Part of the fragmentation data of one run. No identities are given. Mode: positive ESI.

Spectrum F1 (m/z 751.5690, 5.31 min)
146.9815: 5,
184.0727: 31,
546.4592: 4,
567.4424: 6,
568.4423: 35,
664.4578: 3,
691.4285: 6,
692.4348: 49,
700.4870: 4,
703.5757: 3,
722.0233: 3,
723.5376: 7,
724.5451: 5,
751.5674: 100

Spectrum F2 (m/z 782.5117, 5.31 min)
184.0722: 35,
219.1727: 14,
260.1644: 9,
303.1691: 6,
346.1762: 13,
541.4806: 6,
564.3432: 15,
664.4653: 3,
665.4728: 8,
700.4839: 12,
723.4943: 4,
723.5330: 6,
724.5423: 22,
782.5073: 100

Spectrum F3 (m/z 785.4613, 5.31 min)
184.0722: 100,
185.0755: 21,
564.3447: 7,
665.4549: 8,
666.4805: 23,
700.4859: 66,
702.5635: 12,
723.5372: 20,
725.5419: 16,
726.4708: 8,
726.5051: 16,
727.5154: 12,
733.5137: 8,
785.4624: 70

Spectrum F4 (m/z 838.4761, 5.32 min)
184.0716: 61,
778.5068: 50,
780.5649: 100

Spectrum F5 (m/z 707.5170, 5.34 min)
494.4911: 7,
500.4808: 6,
518.4918: 6,
524.5004: 54,
648.4935: 100

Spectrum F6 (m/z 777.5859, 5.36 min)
146.9812: 5,
184.0722: 35,
185.0744: 3,
572.4728: 7,
593.4510: 5,
594.4564: 31,
650.4449: 4,
664.4667: 3,
717.4484: 13,
718.4491: 39,
723.5392: 6,
724.5396: 3,
747.4839: 3,
777.5803: 100

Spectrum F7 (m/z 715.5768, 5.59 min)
124.9977: 2,
146.9817: 2,
184.0724: 36,
510.4551: 3,
530.4781: 2,
531.4416: 2,
531.4689: 2,
532.4405: 4,
532.4911: 3,
656.4310: 7,
656.4749: 3,
686.0142: 3,
697.5566: 3,
715.5709: 100

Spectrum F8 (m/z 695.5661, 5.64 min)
184.0721: 3,
185.0753: 1,
186.0775: 1,
482.4916: 2,
488.4810: 4,
512.4990: 14,
580.5372: 7,
636.4336: 1,
636.4932: 27,
695.5653: 100

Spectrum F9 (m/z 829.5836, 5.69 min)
184.0720: 7,
219.1739: 3,
450.2963: 1,
503.3301: 1,
548.4707: 1,
600.2953: 1,
601.3052: 1,
646.4827: 1,
710.4123: 1,
769.4858: 3,
770.4351: 1,
770.4739: 1,
826.8943: 1,
829.5807: 100

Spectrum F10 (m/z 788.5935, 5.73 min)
184.0718: 32,
730.5366: 100,
788.5999: 68

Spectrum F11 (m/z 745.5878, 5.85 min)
184.0725: 100,
185.0766: 6,
542.4928: 40,
666.4798: 20

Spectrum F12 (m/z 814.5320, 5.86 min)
184.0728: 15,
619.4673: 11,
627.5371: 8,
631.4686: 12,
673.5165: 2,
743.4749: 5,
755.4612: 14,
756.5518: 42,
802.5334: 2,
811.9611: 2,
814.5331: 100

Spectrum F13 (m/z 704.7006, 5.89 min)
124.9999: 8,
184.0728: 100,
185.0749: 40,
686.5659: 11,
702.3097: 5

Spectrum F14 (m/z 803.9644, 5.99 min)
146.9813: 10,
599.5020: 16,
621.4849: 86,
745.4777: 100,
801.9608: 4

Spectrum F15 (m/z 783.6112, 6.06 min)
124.9992: 5,
184.0723: 100,
185.0749: 39,
781.0449: 10

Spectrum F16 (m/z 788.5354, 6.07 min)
184.0726: 100,
185.0749: 21,
500.3092: 11,
502.3313: 19,
599.5026: 44,
603.5330: 9,
605.5103: 24,
647.5027: 14,
648.4192: 8,
728.5157: 21,
729.5024: 31,
730.5339: 9,
730.5937: 17,
783.5809: 28

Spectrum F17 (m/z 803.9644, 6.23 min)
146.9812: 6,
184.0723: 23,
599.5034: 9,
621.4843: 100,
745.4777: 97

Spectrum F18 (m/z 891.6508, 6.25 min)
86.0970: 4,
184.0655: 2,
198.0893: 1,
631.5547: 1,
645.4906: 2,
808.5897: 11,
820.5806: 14,
833.5918: 3,
891.6551: 100

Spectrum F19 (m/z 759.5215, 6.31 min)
125.0003: 9,
184.0728: 100,
184.9585: 7,
185.0749: 30,
757.1298: 12

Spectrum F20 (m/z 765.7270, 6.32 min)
580.5353: 27,
623.5006: 7,
624.5039: 100

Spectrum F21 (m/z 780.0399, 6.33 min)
146.9812: 12,
184.0727: 12,
575.5020: 20,
597.4835: 89,
721.4758: 100

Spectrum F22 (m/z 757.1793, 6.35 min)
184.0733: 100,
185.0767: 8

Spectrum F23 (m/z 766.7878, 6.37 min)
184.0729: 100,
579.5328: 4,
580.5419: 5,
581.5412: 22,
625.5142: 52,
758.5672: 79,
759.5715: 5

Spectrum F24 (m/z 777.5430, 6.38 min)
184.0729: 3,
478.3286: 15,
479.3327: 1,
490.2964: 1,
502.3289: 17,
503.3336: 2,
575.5021: 6,
576.5045: 1,
637.4246: 2,
649.4212: 6,
649.9223: 3,
664.2673: 2,
737.4413: 2,
777.5420: 100

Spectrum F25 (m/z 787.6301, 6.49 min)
184.0731: 100,
185.0761: 43,
186.0775: 32,
187.0801: 4,
785.0564: 5

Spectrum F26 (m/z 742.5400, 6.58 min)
184.0729: 11,
601.5185: 100,
742.5466: 72

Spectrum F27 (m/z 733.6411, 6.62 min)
184.0733: 100,
185.0762: 34,
186.0775: 14

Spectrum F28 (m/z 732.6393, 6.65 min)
184.0726: 100,
185.0754: 28,
714.5968: 5

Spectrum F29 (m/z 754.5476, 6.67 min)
184.0726: 8,
327.2889: 10,
570.5221: 7,
571.5244: 31,
613.5175: 100,
694.5139: 5,
695.5156: 58

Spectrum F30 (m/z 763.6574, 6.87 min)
184.0731: 100,
185.0761: 44,
186.0774: 32,
187.0806: 4,
761.1321: 4

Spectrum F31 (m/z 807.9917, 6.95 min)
146.9813: 10,
184.0729: 24,
603.5327: 16,
625.5146: 77,
749.5080: 100,
787.5998: 5,
805.9693: 5

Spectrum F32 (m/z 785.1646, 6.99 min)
184.0728: 100,
185.0760: 12

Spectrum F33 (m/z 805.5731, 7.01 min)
184.0725: 8,
185.0751: 4,
502.3289: 14,
503.3319: 2,
506.3600: 11,
507.3624: 2,
603.5324: 4,
604.5382: 2,
663.4380: 7,
663.9396: 2,
664.2678: 2,
765.4803: 2,
787.6041: 4,
805.5734: 100

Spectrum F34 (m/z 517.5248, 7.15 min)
264.2674: 89,
265.2709: 100

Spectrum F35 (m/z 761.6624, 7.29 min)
184.0729: 100,
185.0758: 33,
186.0770: 11

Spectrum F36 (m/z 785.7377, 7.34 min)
124.9996: 6,
184.0726: 100,
767.6407: 11,
783.1216: 6

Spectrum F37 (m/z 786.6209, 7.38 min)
124.9999: 4,
184.0732: 100,
185.0758: 27,
768.6437: 7,
784.1168: 4

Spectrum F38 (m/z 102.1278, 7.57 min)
58.0675: 10,
60.0472: 92,
60.0832: 41,
74.0986: 6,
102.1291: 100

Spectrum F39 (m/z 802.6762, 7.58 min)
184.0725: 33,
185.0769: 8,
186.0764: 7,
198.0881: 3,
795.6295: 3,
802.6730: 100

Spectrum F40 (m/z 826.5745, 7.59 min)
184.0724: 100,
185.0756: 9,
767.4914: 26,
767.5712: 5,
814.6311: 6,
826.5725: 38

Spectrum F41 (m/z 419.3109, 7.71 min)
71.0868: 2,
85.1019: 2,
118.9211: 2,
136.9317: 3,
149.0236: 7,
162.9470: 17,
180.9551: 3,
184.0753: 2,
222.0180: 5,
262.2515: 10,
263.2566: 3,
410.3071: 16,
410.8119: 9,
419.3121: 100

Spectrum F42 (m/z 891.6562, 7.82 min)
104.1065: 5,
262.0490: 10,
626.5782: 8,
750.5744: 19,
809.6479: 79,
891.6537: 100

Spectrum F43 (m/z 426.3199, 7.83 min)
104.1081: 2,
118.9202: 3,
136.9310: 3,
162.9454: 14,
180.9575: 3,
184.0718: 4,
222.0214: 5,
240.0291: 5,
264.2685: 18,
265.2728: 2,
404.3262: 3,
417.3157: 18,
417.8136: 6,
426.3202: 100

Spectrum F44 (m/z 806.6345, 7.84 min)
184.0723: 6,
361.2727: 5,
446.3397: 3,
504.8462: 2,
586.5893: 3,
604.6025: 4,
623.5002: 2,
665.5886: 8,
747.4934: 1,
766.5432: 1,
777.1057: 4,
777.6056: 3,
804.5192: 1,
806.6432: 100

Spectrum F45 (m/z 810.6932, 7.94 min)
184.0726: 22,
264.2683: 5,
626.5839: 8,
627.5871: 54,
630.6163: 7,
750.5764: 8,
751.5229: 5,
751.5804: 100,
792.6717: 14

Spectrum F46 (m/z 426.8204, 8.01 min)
162.9457: 18,
180.9541: 4,
185.1151: 5,
222.0207: 4,
240.0311: 3,
243.1312: 3,
262.2519: 5,
263.2544: 8,
295.7063: 3,
344.9802: 2,
417.3151: 2,
417.8180: 17,
418.3143: 7,
426.8210: 100

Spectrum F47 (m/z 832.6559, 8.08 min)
184.0724: 6,
359.2571: 1,
474.3653: 1,
517.8566: 1,
612.6060: 2,
627.5369: 1,
630.6161: 2,
631.6247: 1,
649.5147: 7,
773.5091: 7,
803.1205: 2,
803.6227: 1,
829.9726: 1,
832.6610: 100

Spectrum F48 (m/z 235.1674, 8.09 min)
57.0717: 11,
123.0441: 1,
133.0995: 1,
163.0713: 2,
179.1053: 22,
219.1347: 1,
235.1685: 100

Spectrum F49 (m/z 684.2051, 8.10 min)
207.0310: 2,
221.0846: 6,
266.9991: 2,
281.0536: 4,
295.1012: 2,
299.0567: 2,
341.0177: 21,
355.0693: 17,
359.0293: 5,
400.9846: 3,
429.0879: 32,
489.0505: 1,
666.6356: 3,
684.2028: 100

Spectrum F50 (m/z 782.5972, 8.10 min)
146.9811: 5,
184.0726: 100,
264.2681: 8,
265.2709: 9,
363.2887: 19,
420.3233: 9,
577.5166: 9,
599.4980: 21,
641.5893: 5,
723.4906: 32,
723.5468: 6

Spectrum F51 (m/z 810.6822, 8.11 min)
146.9812: 4,
184.0727: 68,
605.5490: 7,
626.5822: 8,
627.5307: 19,
627.5872: 50,
630.6179: 6,
750.5785: 9,
751.5243: 24,
751.5798: 100,
792.6697: 6

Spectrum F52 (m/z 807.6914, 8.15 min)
184.0723: 2,
594.6130: 1,
624.5034: 1,
624.5710: 3,
624.6227: 8,
748.4948: 1,
748.5632: 5,
748.6183: 22,
807.6898: 100

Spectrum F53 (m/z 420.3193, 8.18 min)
118.9220: 3,
162.9464: 20,
180.9573: 3,
184.0706: 3,
222.0199: 7,
250.2500: 3,
264.2664: 7,
313.0027: 5,
325.0435: 8,
325.0530: 2,
338.9945: 2,
411.3129: 20,
411.8149: 5,
420.3193: 100

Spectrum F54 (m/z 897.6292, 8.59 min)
654.6165: 7,
668.6320: 8,
778.6053: 24,
780.6144: 10,
792.6248: 13,
837.6823: 100,
839.6927: 38,
851.6957: 8

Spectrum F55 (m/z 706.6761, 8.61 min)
59.0625: 17,
184.0718: 5,
407.3157: 10,
409.3308: 13,
411.3471: 16,
433.3311: 13,
435.3444: 5,
489.3926: 6,
519.4385: 9,
547.4712: 10,
573.4885: 12,
601.5184: 11,
689.5717: 8,
706.6804: 100

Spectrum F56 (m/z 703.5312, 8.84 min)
184.0724: 24,
335.2204: 3,
447.3609: 2,
685.5643: 1,
701.2743: 1,
703.5278: 100

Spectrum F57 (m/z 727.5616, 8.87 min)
149.1297: 1,
197.0811: 6,
323.2232: 1,
411.3489: 4,
449.3670: 1,
541.4189: 3,
668.5176: 2,
709.5453: 2,
713.5696: 10,
725.2380: 5,
727.5685: 100

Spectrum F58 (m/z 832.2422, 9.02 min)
184.0719: 2,
221.0829: 4,
266.9982: 1,
281.0500: 7,
299.0607: 2,
341.0168: 3,
355.0689: 27,
415.0355: 3,
429.0882: 4,
503.1067: 4,
577.1241: 2,
649.5153: 3,
773.5074: 3,
832.2397: 100

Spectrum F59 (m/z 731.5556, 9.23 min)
74.0987: 1,
184.0717: 31,
185.0770: 2,
629.5352: 5,
713.5951: 2,
713.6387: 2,
729.2191: 3,
731.5544: 100

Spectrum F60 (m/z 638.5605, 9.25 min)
268.3011: 31,
269.3072: 31,
270.3059: 18,
283.2675: 12,
283.3141: 8,
339.2903: 11,
394.0949: 6,
620.6256: 9,
620.6602: 100,
621.3149: 7,
621.6105: 9,
636.5488: 15,
636.6228: 8,
638.5524: 14

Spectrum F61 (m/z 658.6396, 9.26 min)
360.3517: 20,
640.6270: 100,
658.6462: 37

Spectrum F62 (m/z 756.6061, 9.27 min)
184.0719: 3,
337.2408: 16,
355.2501: 7,
397.2909: 2,
696.5828: 33,
756.6065: 100

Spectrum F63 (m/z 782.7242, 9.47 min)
88.1133: 10,
184.0716: 100,
264.2639: 4,
523.4694: 14,
551.5014: 28,
577.5132: 4,
599.4979: 14,
723.4891: 21,
780.0439: 5,
782.7252: 39

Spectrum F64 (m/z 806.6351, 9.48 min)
184.0720: 62,
521.4641: 4,
523.4689: 6,
549.4772: 5,
577.5178: 12,
601.5151: 8,
623.4943: 26,
721.4648: 7,
743.4564: 5,
747.4858: 27,
771.6449: 3,
788.7469: 8,
789.6406: 5,
806.6358: 100

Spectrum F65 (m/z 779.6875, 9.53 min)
59.0621: 17,
209.0111: 9,
474.3378: 13,
484.4297: 7,
492.3278: 8,
505.4117: 9,
520.4359: 9,
521.4380: 10,
575.4896: 15,
578.5126: 24,
580.5339: 8,
702.5773: 7,
744.6211: 100,
762.6357: 38

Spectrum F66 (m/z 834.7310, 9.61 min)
88.1123: 5,
184.0732: 10,
521.4536: 3,
523.4705: 48,
547.4745: 2,
549.4855: 3,
561.4539: 6,
575.5028: 18,
577.5184: 16,
603.5355: 7,
651.5344: 6,
775.5250: 3,
817.6877: 11,
834.7214: 100

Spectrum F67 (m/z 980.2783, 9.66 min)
221.0830: 3,
281.0500: 7,
341.0165: 3,
355.0693: 9,
415.0369: 2,
429.0878: 13,
495.4427: 2,
503.1051: 9,
517.4245: 3,
573.4854: 2,
822.6647: 8,
922.6954: 6,
963.2478: 2,
980.2753: 100

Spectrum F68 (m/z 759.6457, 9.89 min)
184.0724: 22,
185.0759: 3,
481.4250: 1,
495.4441: 1,
503.4065: 1,
509.4505: 1,
537.4869: 2,
757.1831: 1,
759.6439: 100

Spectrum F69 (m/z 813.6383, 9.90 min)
184.0724: 52,
264.2667: 2,
537.4838: 3,
613.6208: 2,
795.6794: 6,
811.0544: 2,
813.6440: 100

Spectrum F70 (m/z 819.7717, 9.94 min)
519.4401: 28,
520.4441: 50,
521.4561: 51,
522.4592: 90,
523.4710: 50,
524.4744: 84,
545.4560: 48,
546.4591: 100,
548.4744: 30,
573.4871: 34,
574.4904: 81,
576.5056: 38,
602.5217: 61,
802.6989: 44

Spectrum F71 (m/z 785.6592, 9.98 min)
184.0729: 12,
185.0755: 1,
507.4406: 1,
521.4525: 1,
529.4200: 1,
531.4379: 1,
535.4701: 1,
563.5040: 1,
783.0428: 1,
783.1207: 1,
783.1600: 1,
785.6588: 100

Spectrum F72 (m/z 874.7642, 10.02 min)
574.4868: 4,
575.4945: 8,
576.4984: 10,
577.5054: 11,
578.5123: 8,
579.5143: 5,
597.4877: 3,
599.4939: 5,
600.4967: 7,
601.5027: 8,
773.6636: 3,
853.7248: 6,
857.7423: 13,
874.7635: 100

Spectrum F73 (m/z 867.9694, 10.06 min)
88.1121: 94,
89.1156: 33,
523.4699: 97,
547.4658: 32,
571.4677: 25,
573.4838: 25,
575.5034: 29,
585.4815: 28,
595.4717: 60,
599.5016: 33,
623.4980: 33,
791.5498: 26,
837.6910: 100,
851.7089: 38

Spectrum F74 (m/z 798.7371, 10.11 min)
497.4447: 7,
498.4511: 11,
499.4568: 5,
522.4549: 7,
523.4631: 13,
524.4658: 19,
525.4700: 12,
527.4855: 5,
552.4926: 5,
553.5073: 7,
579.5245: 7,
580.5272: 13,
581.5316: 9,
798.7357: 100

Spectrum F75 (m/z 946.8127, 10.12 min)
203.1787: 6,
269.2262: 6,
287.2363: 6,
339.2892: 13,
599.5027: 13,
601.5185: 51,
623.5029: 9,
625.5190: 100,
627.5351: 5,
647.5039: 22,
649.5182: 12,
673.5192: 11,
929.7597: 30

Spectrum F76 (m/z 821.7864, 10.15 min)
520.4438: 7,
521.4565: 27,
522.4597: 47,
523.4719: 60,
524.4749: 90,
547.4721: 57,
548.4751: 100,
549.4865: 13,
550.4911: 25,
575.5027: 42,
576.5063: 88,
577.5172: 7,
578.5214: 17,
604.5379: 26

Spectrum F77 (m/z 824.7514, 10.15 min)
522.4575: 10,
523.4664: 13,
524.4695: 22,
525.4763: 11,
526.4802: 11,
547.4673: 8,
548.4716: 20,
549.4795: 9,
550.4821: 16,
551.4850: 10,
576.5013: 18,
578.5126: 13,
579.5175: 8,
824.7509: 100

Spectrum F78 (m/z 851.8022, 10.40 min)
549.4806: 6,
550.4885: 19,
551.4937: 35,
552.5022: 51,
553.5082: 48,
554.5117: 37,
575.5019: 9,
576.5048: 45,
577.5081: 100,
578.5126: 94,
579.5233: 16,
580.5267: 15,
605.5413: 9,
606.5432: 8

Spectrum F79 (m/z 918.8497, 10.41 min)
264.2674: 4,
612.8836: 7,
613.8902: 86,
614.6208: 5,
614.8942: 100,
615.8966: 7,
918.8590: 34

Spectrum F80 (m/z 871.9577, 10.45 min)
263.2375: 8,
527.4791: 6,
573.4859: 7,
575.5013: 19,
576.5009: 7,
589.5189: 17,
591.5290: 10,
599.5017: 24,
600.5095: 8,
601.5178: 32,
853.7570: 10,
854.7310: 7,
855.7402: 7,
868.7447: 100

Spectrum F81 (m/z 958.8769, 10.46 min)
88.1120: 5,
102.1269: 12,
599.5005: 6,
601.5197: 9,
603.5344: 7,
623.5028: 15,
625.5131: 15,
905.7578: 100

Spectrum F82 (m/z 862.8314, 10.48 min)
561.4862: 9,
563.5014: 100,
565.5178: 48,
575.5018: 53,
577.5173: 57,
589.5172: 83,
591.5324: 15,
603.5331: 54,
845.7579: 7

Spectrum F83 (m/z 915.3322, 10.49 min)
601.5173: 6,
602.5236: 8,
610.8698: 39,
611.8779: 39,
612.8836: 20,
613.8897: 7,
615.5323: 7,
616.5369: 10,
617.5492: 7,
618.5513: 11,
634.6469: 6,
635.6508: 6,
897.8793: 7,
915.3312: 100

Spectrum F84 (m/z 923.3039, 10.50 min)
578.5192: 1,
613.8910: 1,
634.8668: 1,
923.3065: 100

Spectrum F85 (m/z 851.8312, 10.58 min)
549.4866: 7,
550.4901: 12,
551.5015: 51,
552.5044: 66,
577.5168: 69,
578.5200: 100,
580.5346: 5,
606.5518: 7

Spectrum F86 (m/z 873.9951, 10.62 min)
265.2709: 12,
574.4879: 18,
575.5016: 100,
576.5054: 52,
577.5158: 71,
578.5215: 12,
591.5321: 20,
599.5007: 20,
600.5021: 45,
601.5172: 90,
603.5306: 16,
616.6243: 12,
617.6407: 13,
856.7448: 32

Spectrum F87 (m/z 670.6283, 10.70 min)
136.1188: 6,
149.1275: 6,
303.2333: 15,
369.3529: 16,
370.3547: 59,
371.3576: 100,
372.3612: 95,
373.3077: 4,
373.3633: 26,
649.5963: 5,
652.6651: 6,
670.6276: 87

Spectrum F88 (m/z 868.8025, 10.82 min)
566.5208: 2,
567.5224: 2,
579.5322: 13,
580.5361: 37,
581.5397: 40,
594.5543: 2,
595.5556: 2,
868.8144: 100

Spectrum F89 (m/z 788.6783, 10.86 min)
184.0724: 100,
185.0752: 9,
788.6677: 78

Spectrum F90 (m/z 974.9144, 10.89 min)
88.1128: 6,
872.7775: 16,
873.7765: 100,
925.8000: 7,
974.9085: 66

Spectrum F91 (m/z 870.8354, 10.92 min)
253.2522: 3,
575.5040: 2,
579.5332: 29,
580.5346: 9,
581.5387: 30,
582.5422: 37,
583.5466: 21,
601.5146: 2,
870.8270: 100

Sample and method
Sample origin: Homo sapiens
Study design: Serum lipidomics of patients with secondary progressive multiple sclerosis (SPMS) compared with benign multiple sclerosis (BMS). The aim is to find lipid biomarkers that distinguish SPMS from BMS. Pooled plasma, lipid standards and experiment pool runs serve as controls.
Preparation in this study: Serum lipid extraction.
Clinical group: benign multiple sclerosis
Method: LC-QTOF positive mode
Material: serum
Title: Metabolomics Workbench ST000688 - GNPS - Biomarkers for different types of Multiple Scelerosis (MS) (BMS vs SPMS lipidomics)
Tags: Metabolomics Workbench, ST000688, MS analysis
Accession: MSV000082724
